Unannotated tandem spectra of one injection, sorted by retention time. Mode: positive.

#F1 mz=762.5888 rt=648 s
(120.9726;8),(362.2141;7),(400.2594;7),(474.2640;8),(492.3307;12),(520.3264;12),(606.4766;8),(650.4662;27),(651.4635;14),(762.5854;100)

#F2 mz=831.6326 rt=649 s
(221.0827;3),(267.0822;6),(285.0919;4),(356.0667;3),(357.0688;3),(549.3346;3),(683.4297;9),(787.4924;5),(829.6226;3),(831.6288;100)

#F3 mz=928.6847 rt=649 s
(116.9641;17),(188.9029;12),(288.1605;12),(577.0081;13),(593.8888;15),(675.2328;13),(869.5480;12),(870.6983;16),(926.6432;25),(928.6894;100)

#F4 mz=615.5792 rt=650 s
(133.9713;8),(174.9782;8),(220.1138;9),(305.2013;9),(344.0054;9),(357.2262;9),(446.9904;8),(547.3248;9),(612.8892;8),(615.5824;100)

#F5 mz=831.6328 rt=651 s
(239.0969;6),(267.0696;5),(299.0612;5),(377.0040;5),(683.4527;6),(720.4824;6),(722.4905;4),(787.4779;10),(788.4658;7),(831.6323;100)

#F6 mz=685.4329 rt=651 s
(158.9607;29),(168.0002;12),(226.9489;13),(249.0697;15),(277.1138;13),(306.9598;13),(380.2665;14),(504.7980;13),(669.6553;13),(685.4370;100)

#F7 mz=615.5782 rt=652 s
(151.1471;4),(196.1002;3),(301.2057;3),(323.1412;4),(355.0309;4),(400.9763;3),(442.4434;4),(547.0068;4),(613.4654;4),(615.5777;100)

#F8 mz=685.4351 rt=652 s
(120.9630;14),(239.0924;16),(308.9249;15),(387.1368;15),(390.3730;18),(429.0923;19),(548.2958;19),(618.5607;17),(682.4077;15),(685.4343;100)

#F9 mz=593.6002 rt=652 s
(296.2894;17),(313.3230;48),(324.3240;100),(325.3240;16),(341.3558;76),(342.3559;17),(352.3623;23),(369.3801;21),(370.3893;22),(593.5950;18)

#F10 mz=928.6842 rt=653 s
(147.1168;16),(158.9623;15),(262.1752;17),(335.2272;13),(362.1626;32),(591.5115;22),(787.9768;13),(862.4592;13),(926.6731;17),(928.6846;100)

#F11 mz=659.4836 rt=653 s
(136.0609;3),(156.1409;2),(315.2208;4),(389.2701;2),(488.8388;3),(591.4106;3),(591.4937;100),(592.5016;43),(593.5011;12)

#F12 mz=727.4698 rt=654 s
(158.9621;8),(287.1783;8),(325.2134;8),(481.3654;7),(591.4954;100),(592.4983;49),(592.5447;15),(685.4460;18),(686.4446;16),(725.5908;17)

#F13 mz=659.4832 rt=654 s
(591.4940;100),(592.4938;34),(593.5110;11)

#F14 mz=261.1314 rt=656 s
(132.0839;10),(134.0964;7),(147.0970;5),(184.1003;4),(202.1252;14),(217.8883;10),(228.1266;5),(246.1538;10),(261.1282;100)

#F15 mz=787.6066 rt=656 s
(159.0960;12),(184.0726;12),(218.9472;15),(529.5834;11),(575.4244;13),(591.4852;13),(670.4347;11),(785.5674;13),(786.0109;13),(787.6023;100)

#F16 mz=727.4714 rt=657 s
(169.0309;9),(320.1203;8),(451.3088;7),(591.4205;9),(591.4937;100),(592.5016;21),(593.5125;16),(685.4305;7),(686.4307;13),(707.4800;9)

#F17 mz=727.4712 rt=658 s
(220.9956;17),(265.1069;16),(591.4899;100),(592.4883;41),(593.5019;16),(626.5397;16),(685.4348;51),(686.4404;16),(705.4952;16),(711.4997;16)

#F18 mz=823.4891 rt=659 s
(192.1804;13),(200.1099;10),(200.9564;10),(420.9003;17),(543.9874;10),(553.3755;13),(820.5460;10),(821.5051;11),(821.5714;11),(823.4831;100)

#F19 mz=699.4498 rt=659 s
(120.9648;16),(251.0064;16),(280.2235;18),(379.7574;15),(411.2358;20),(441.0129;15),(510.9906;14),(696.5717;15),(697.3481;33),(699.4498;100)

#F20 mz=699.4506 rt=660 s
(129.9869;13),(207.1554;12),(319.0579;17),(430.9896;13),(470.2086;13),(519.0269;14),(560.5121;15),(652.7835;13),(675.4521;16),(699.4576;100)

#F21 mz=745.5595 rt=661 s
(107.9651;6),(115.9666;5),(125.0507;4),(419.2776;4),(521.3073;14),(609.4880;4),(633.4265;17),(634.4328;9),(743.5765;43),(745.5626;100)

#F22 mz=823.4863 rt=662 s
(187.1497;11),(233.0194;9),(258.1153;10),(269.0023;13),(336.1425;9),(390.9766;12),(767.4607;9),(821.0547;10),(821.6699;12),(823.4837;100)

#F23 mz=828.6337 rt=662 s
(378.2832;13),(391.2778;34),(391.3098;18),(392.2870;28),(575.4235;18),(577.5104;11),(591.4969;10),(687.4099;12),(700.4771;10),(828.6414;100)

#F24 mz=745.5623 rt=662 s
(195.0023;6),(363.1739;4),(521.3211;4),(555.0063;3),(592.5237;4),(633.4335;31),(634.4041;7),(743.5076;5),(743.5826;27),(745.5565;100)

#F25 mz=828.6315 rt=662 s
(227.1234;12),(306.0347;12),(391.2802;97),(392.2854;17),(575.4200;37),(716.5051;27),(720.5632;11),(745.7933;15),(826.4743;12),(828.6326;100)

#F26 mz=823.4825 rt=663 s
(158.9552;14),(172.0837;20),(322.2518;13),(360.3318;13),(483.2716;18),(536.9506;13),(674.9145;18),(802.8794;19),(821.5562;22),(823.4800;100)

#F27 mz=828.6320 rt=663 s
(115.9687;16),(144.9991;15),(207.1019;16),(209.1322;17),(222.1635;34),(391.2876;100),(575.4133;15),(591.4936;18),(824.4726;22),(828.6275;74)

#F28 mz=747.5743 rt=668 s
(195.0045;6),(459.3152;4),(609.4842;4),(633.4359;5),(635.4445;28),(636.4498;16),(637.4510;5),(744.5318;4),(745.5568;15),(747.5734;100)

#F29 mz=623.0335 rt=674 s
(168.0040;20),(168.8909;23),(282.1574;21),(415.9696;30),(455.9832;31),(475.9815;35),(477.9860;33),(540.0036;100),(540.9944;22),(558.0120;44)

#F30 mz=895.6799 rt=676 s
(191.0275;76),(217.1018;71),(278.2120;69),(279.0009;76),(283.0318;67),(283.2603;68),(284.2640;78),(328.2968;70),(759.4540;64),(814.5615;100)

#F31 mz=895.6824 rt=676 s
(158.9724;5),(217.1104;6),(255.0532;5),(283.2726;5),(342.0290;7),(376.1965;7),(496.3217;9),(782.9327;7),(893.3322;9),(895.6853;100)

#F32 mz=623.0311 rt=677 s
(206.9687;17),(311.9499;14),(393.9779;39),(415.9682;15),(475.9865;22),(477.9905;44),(539.9999;84),(541.0016;16),(558.0267;17),(623.0338;100)

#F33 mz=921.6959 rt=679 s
(172.0295;10),(226.9545;9),(279.0812;10),(366.8770;7),(570.9853;7),(617.3641;7),(707.0078;9),(814.4735;10),(879.6233;8),(921.6961;100)

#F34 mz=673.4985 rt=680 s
(230.9786;13),(400.3009;11),(525.0093;10),(531.3436;9),(603.3077;10),(605.1118;14),(605.5099;100),(606.5099;42),(607.5215;17),(669.9201;11)

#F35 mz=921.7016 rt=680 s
(317.1748;6),(389.2984;9),(530.0323;5),(564.9435;6),(629.0463;9),(671.5364;6),(699.4614;6),(701.0070;6),(833.0084;5),(921.6992;100)

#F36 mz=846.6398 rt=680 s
(173.0779;16),(257.0380;25),(300.1668;24),(355.0641;24),(538.9706;19),(734.5145;33),(843.5272;29),(844.0714;34),(844.6122;22),(846.6383;100)

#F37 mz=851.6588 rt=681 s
(136.9920;11),(369.1071;12),(495.3674;11),(559.4490;10),(593.0895;13),(739.4127;11),(808.9902;16),(847.6488;29),(849.5618;12),(851.6616;100)

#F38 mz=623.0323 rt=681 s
(351.9531;13),(393.9703;17),(413.9714;16),(455.9910;22),(475.9978;26),(540.0079;96),(541.0130;16),(558.0164;23),(620.4116;17),(623.0358;100)

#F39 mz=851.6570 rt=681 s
(191.1404;5),(226.9452;7),(272.0515;5),(309.2886;7),(629.2607;5),(667.4787;6),(847.6302;6),(848.6476;12),(849.0449;5),(851.6542;100)

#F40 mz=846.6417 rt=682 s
(142.9369;16),(172.0886;18),(226.9521;16),(389.2130;15),(487.4491;15),(549.9330;20),(570.9999;18),(735.5226;14),(843.5902;15),(846.6346;100)

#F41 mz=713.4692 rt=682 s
(158.9573;9),(215.0856;10),(219.1754;22),(345.1866;9),(497.0141;11),(592.5342;9),(643.5970;9),(647.4698;9),(711.4430;14),(713.4732;100)

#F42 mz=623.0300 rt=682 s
(289.9391;17),(393.9689;21),(413.9799;24),(415.9712;28),(475.9943;56),(477.9923;31),(540.0020;62),(558.0121;46),(621.4050;20),(623.0358;100)

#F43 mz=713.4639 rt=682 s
(197.0780;15),(244.0234;14),(247.0022;12),(327.2221;13),(374.2611;14),(409.2645;11),(461.4184;15),(509.1436;15),(593.0197;12),(713.4655;100)

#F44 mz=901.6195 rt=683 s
(117.9427;43),(320.9538;60),(507.0132;59),(593.3301;35),(699.4452;37),(710.9638;36),(743.0615;54),(771.4341;37),(797.0079;38),(901.6270;100)

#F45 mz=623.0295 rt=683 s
(227.9845;19),(269.9407;26),(351.9590;17),(475.9975;30),(477.9791;35),(478.9851;23),(540.0016;100),(541.0021;18),(558.0159;32),(623.0285;97)

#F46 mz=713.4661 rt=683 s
(155.1869;80),(239.1402;100),(301.1511;81),(322.9687;59),(444.9854;76),(518.2039;62),(546.3589;93),(547.2720;62),(616.4434;59),(690.5115;59)

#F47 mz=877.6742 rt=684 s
(468.9743;5),(617.1608;6),(747.6353;7),(792.0449;4),(810.5855;6),(812.6293;5),(828.4299;4),(839.0041;5),(842.5663;5),(877.6724;100)

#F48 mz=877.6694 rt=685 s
(134.9802;3),(204.9857;3),(217.1897;3),(321.2677;3),(437.0351;3),(677.3223;3),(823.6276;3),(839.0540;3),(874.5922;3),(877.6714;100)

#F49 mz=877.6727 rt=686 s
(226.9483;11),(233.1470;3),(526.9719;3),(709.0153;3),(712.3575;3),(713.4821;3),(749.2685;3),(756.4913;3),(847.0879;3),(877.6750;100)

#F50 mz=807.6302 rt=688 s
(129.0733;7),(167.0542;8),(170.9651;8),(366.1463;8),(434.0494;9),(721.4407;8),(749.5336;8),(771.6359;7),(805.5374;8),(807.6304;100)

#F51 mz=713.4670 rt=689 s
(161.1346;8),(174.9372;6),(195.0087;7),(304.9868;7),(444.2681;7),(531.2484;6),(537.2550;7),(579.9139;7),(710.3820;6),(713.4688;100)

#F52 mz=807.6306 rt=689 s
(191.1477;5),(200.9987;5),(261.1245;4),(462.0205;5),(469.1831;5),(478.9917;5),(587.5492;10),(804.6481;5),(805.5216;5),(807.6274;100)

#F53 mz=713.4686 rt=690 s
(167.9950;7),(170.9184;7),(189.0108;6),(291.0712;7),(294.1999;6),(298.2828;5),(322.9872;5),(693.4872;6),(711.4383;8),(713.4677;100)

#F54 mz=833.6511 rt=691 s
(119.9589;3),(219.1751;3),(259.0894;3),(279.0640;3),(320.0880;3),(461.8765;3),(491.0225;3),(541.3171;3),(647.4796;3),(833.6462;100)

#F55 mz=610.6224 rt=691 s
(281.2910;30),(282.2813;78),(283.2770;25),(299.3028;31),(309.3227;32),(310.3095;100),(311.3117;19),(327.3333;20),(565.5667;20),(609.0642;15)

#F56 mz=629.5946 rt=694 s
(177.0725;15),(223.0626;14),(226.9782;15),(292.0527;14),(299.0617;20),(324.3014;13),(572.5005;16),(587.9255;11),(626.2661;11),(629.6003;100)

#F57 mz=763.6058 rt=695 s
(242.1394;15),(296.3258;15),(315.1797;15),(321.2710;19),(339.1538;18),(416.9724;16),(491.4417;17),(705.9974;20),(761.5812;23),(763.6097;100)

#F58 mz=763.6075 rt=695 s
(219.1761;16),(295.0889;14),(424.1371;12),(429.2922;12),(604.9158;12),(636.9338;15),(678.0204;11),(733.4999;15),(750.4287;13),(763.6035;100)

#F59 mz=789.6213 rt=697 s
(102.0761;8),(291.9654;7),(310.0934;11),(497.0281;7),(723.0713;7),(764.4652;7),(764.8690;6),(786.0002;8),(786.7526;7),(789.6187;100)

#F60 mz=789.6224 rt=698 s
(97.0988;4),(184.0756;11),(304.9831;5),(386.3345;4),(582.9688;3),(584.2743;4),(709.3855;5),(756.4671;3),(759.4515;3),(789.6246;100)

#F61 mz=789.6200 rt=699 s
(235.0516;5),(261.1276;5),(434.2126;5),(437.1974;5),(709.3792;6),(710.3864;6),(722.5738;5),(750.9818;5),(786.5474;4),(789.6240;100)

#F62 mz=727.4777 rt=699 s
(137.1312;9),(167.0567;9),(319.0445;9),(661.0538;10),(685.0353;13),(685.5153;9),(724.8140;9),(725.4786;16),(725.8265;9),(727.4845;100)

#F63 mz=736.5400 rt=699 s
(192.0411;15),(349.0109;19),(402.2756;15),(445.0993;13),(453.2048;14),(454.2201;22),(595.3936;13),(691.4906;100),(692.4951;31),(693.4855;12)

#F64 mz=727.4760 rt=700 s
(97.1031;14),(117.9600;12),(131.0731;12),(215.9308;15),(685.4464;17),(685.7409;12),(686.4459;16),(725.1761;16),(725.4916;24),(727.4760;100)

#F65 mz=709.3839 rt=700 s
(202.9580;85),(327.0732;100),(386.9775;66),(450.9709;71),(496.2624;76),(520.9675;72),(558.9972;72),(573.2206;78),(631.5972;68),(663.5063;71)

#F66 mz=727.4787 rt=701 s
(119.9560;11),(225.1656;11),(619.9937;10),(685.4476;24),(686.4335;15),(687.4592;10),(724.6890;9),(725.4490;17),(725.6321;12),(727.4736;100)

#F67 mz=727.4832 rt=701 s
(146.9204;13),(248.0582;9),(288.0717;9),(572.2530;9),(685.4297;9),(724.8256;12),(725.1598;17),(725.4650;10),(725.8263;8),(727.4810;100)

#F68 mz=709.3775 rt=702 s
(221.0085;72),(327.0179;63),(336.3240;74),(386.9761;65),(545.3507;80),(551.3324;100),(565.3279;68),(565.3792;77),(611.4476;58),(691.4746;90)

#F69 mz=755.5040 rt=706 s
(239.1001;39),(341.0130;27),(355.0696;26),(359.0883;24),(619.5303;100),(620.5305;73),(712.3892;34),(713.3870;32),(713.4639;92),(714.4704;60)

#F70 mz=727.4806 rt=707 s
(129.9857;7),(167.0850;3),(189.1595;3),(195.0061;4),(276.1714;4),(310.3258;4),(619.5248;5),(724.8454;4),(725.4656;5),(727.4816;100)

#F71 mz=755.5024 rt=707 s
(239.0936;13),(281.0497;15),(299.0589;18),(355.0798;13),(619.5279;100),(620.5300;33),(621.5253;11),(713.4645;32),(714.4705;23),(715.4685;11)

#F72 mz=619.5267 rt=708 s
(125.9884;34),(329.9579;37),(351.9547;38),(391.9800;31),(455.9926;43),(477.9892;52),(520.0344;31),(540.0125;100),(558.0164;81),(619.5278;40)

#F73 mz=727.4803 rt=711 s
(132.0990;1),(189.1620;1),(329.2985;1),(399.9799;1),(685.4333;4),(724.8201;1),(725.3952;1),(725.4689;3),(725.5262;3),(727.4846;100)

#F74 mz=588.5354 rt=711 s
(168.9665;19),(250.1381;12),(284.9739;10),(319.0459;12),(332.2891;76),(381.1566;10),(383.0167;20),(443.0036;10),(488.4724;11),(588.5410;100)

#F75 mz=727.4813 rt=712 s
(116.9695;1),(158.9618;1),(167.9939;1),(228.1064;1),(564.4965;1),(685.4268;2),(724.8266;1),(725.1642;1),(725.4848;3),(727.4805;100)

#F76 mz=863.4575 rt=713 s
(318.9944;17),(343.0868;13),(592.0656;15),(683.4305;17),(727.4717;100),(728.4854;46),(729.4928;32),(783.9781;14),(797.0375;13),(859.6143;17)

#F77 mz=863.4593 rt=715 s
(162.1358;11),(198.9769;11),(239.1648;13),(292.1458;11),(368.3297;10),(463.2610;11),(727.4853;100),(728.4891;38),(729.4848;17),(794.9872;11)

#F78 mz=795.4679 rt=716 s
(173.0768;10),(293.7100;8),(354.9769;8),(480.9911;8),(539.0383;10),(727.4826;100),(728.4948;16),(763.4362;8),(791.5094;9),(793.4875;28)

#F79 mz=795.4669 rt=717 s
(200.9796;14),(218.1075;21),(338.9521;15),(589.5171;17),(727.4226;16),(727.4911;100),(728.3426;18),(728.4906;63),(729.4945;14),(793.4643;18)

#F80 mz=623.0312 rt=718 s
(125.1017;23),(289.9407;34),(324.3433;19),(335.0143;22),(371.9899;22),(455.9947;35),(475.9919;44),(540.0073;76),(558.0118;23),(623.0283;100)

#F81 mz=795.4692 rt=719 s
(105.0704;14),(197.9798;13),(226.9564;15),(460.9479;10),(560.5314;11),(662.9890;14),(727.4767;100),(728.4846;91),(753.0112;11),(793.4886;13)

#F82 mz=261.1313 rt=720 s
(101.9662;10),(115.9670;9),(117.0715;10),(160.1082;10),(175.1353;8),(190.1600;6),(202.1238;6),(208.8867;6),(246.1564;9),(261.1295;100)

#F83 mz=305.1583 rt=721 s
(236.9921;14),(303.1270;9),(305.1564;100)

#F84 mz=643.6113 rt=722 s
(172.9723;6),(222.9726;8),(355.0011;10),(362.3589;7),(441.0393;7),(448.2759;7),(477.3867;6),(546.9890;7),(602.5521;6),(643.6106;100)

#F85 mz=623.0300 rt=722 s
(291.9419;23),(331.9560;14),(413.9766;19),(476.0019;35),(477.9949;28),(479.0107;16),(494.0069;14),(540.0106;57),(558.0079;33),(623.0311;100)

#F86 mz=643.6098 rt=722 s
(217.1018;9),(348.9930;8),(356.2881;8),(407.1523;8),(473.2697;8),(529.2835;11),(601.9882;8),(640.9999;10),(641.5950;11),(643.6101;100)

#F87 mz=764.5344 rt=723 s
(198.9727;11),(345.0831;10),(411.3758;9),(453.2076;19),(453.2393;24),(579.3583;27),(580.3768;11),(705.4996;68),(706.5028;24),(727.4866;100)

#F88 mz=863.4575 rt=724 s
(217.1116;9),(261.1266;11),(703.3071;9),(727.4814;100),(728.4147;8),(728.4907;44),(729.4639;12),(793.5011;8),(860.5663;8),(860.9317;10)

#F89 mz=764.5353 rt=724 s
(184.0780;6),(251.0536;7),(327.0762;10),(453.2194;14),(467.0629;7),(579.3568;42),(704.8937;7),(705.4935;56),(706.5011;43),(727.4858;100)

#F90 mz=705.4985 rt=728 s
(184.8543;18),(327.0775;67),(429.0771;19),(453.2092;46),(453.2718;20),(454.2248;25),(561.0440;25),(579.3547;100),(580.3624;37),(705.4949;83)

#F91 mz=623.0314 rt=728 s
(371.9729;19),(393.9668;39),(415.9682;13),(455.9905;14),(475.9926;33),(477.9900;37),(540.0098;77),(557.9672;13),(558.0153;44),(623.0231;100)

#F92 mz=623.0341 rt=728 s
(373.9632;14),(413.9785;19),(415.9724;12),(455.9906;18),(475.9948;18),(477.9912;22),(540.0060;100),(541.0159;15),(558.0164;45),(623.0328;89)

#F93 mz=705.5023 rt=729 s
(141.1616;9),(266.9304;10),(327.0720;26),(328.0754;11),(453.2129;35),(454.2141;19),(495.2464;13),(579.3590;100),(580.3715;15),(705.4998;75)

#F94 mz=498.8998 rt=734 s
(158.9634;88),(159.9647;15),(172.9430;5),(184.8868;10),(226.9050;8),(226.9534;100),(364.7785;7),(436.9828;8),(495.4666;7),(496.4716;9)

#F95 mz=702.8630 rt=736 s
(158.9647;24),(160.0313;5),(184.8928;4),(226.9512;100),(294.9525;6),(349.2006;5),(362.9274;27),(430.9209;4),(603.5206;4),(701.3312;4)

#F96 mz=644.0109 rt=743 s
(149.9441;11),(151.9464;13),(170.9289;13),(203.0970;11),(281.8723;11),(322.8427;11),(526.1454;11),(551.7990;12),(559.0710;12),(644.0178;100)

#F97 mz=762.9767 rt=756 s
(502.0075;23),(520.0040;34),(602.0222;52),(677.9713;99),(678.9677;22),(693.9552;23),(695.9745;71),(705.9755;23),(721.9599;100),(739.9661;66)

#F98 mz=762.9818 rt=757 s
(264.8826;16),(373.9815;14),(477.9981;22),(602.0276;17),(675.9661;18),(677.9627;100),(678.9686;23),(695.9677;75),(721.9515;81),(739.9636;45)

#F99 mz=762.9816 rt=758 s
(456.9960;12),(477.9925;14),(540.0108;25),(602.0241;60),(675.9487;29),(677.9670;93),(695.9752;77),(721.9528;100),(722.9640;32),(739.9627;82)

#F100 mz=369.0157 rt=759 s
(100.9750;100),(177.9768;73),(178.9781;76),(206.9663;71),(232.9308;66),(258.9670;78),(290.8262;91),(311.0881;67),(317.3509;70),(321.2084;64)

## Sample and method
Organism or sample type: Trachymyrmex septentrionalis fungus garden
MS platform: maXis
Extract: DCM:MeOH 2:1
Material: fungus garden
Method: C18 UHPLC, maXis Q-TOF ESI
Data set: 20180213 NSF FGA metadata MassIVE
Keywords: Fungus-growing Ants, Trachymyrmex septentrionalis
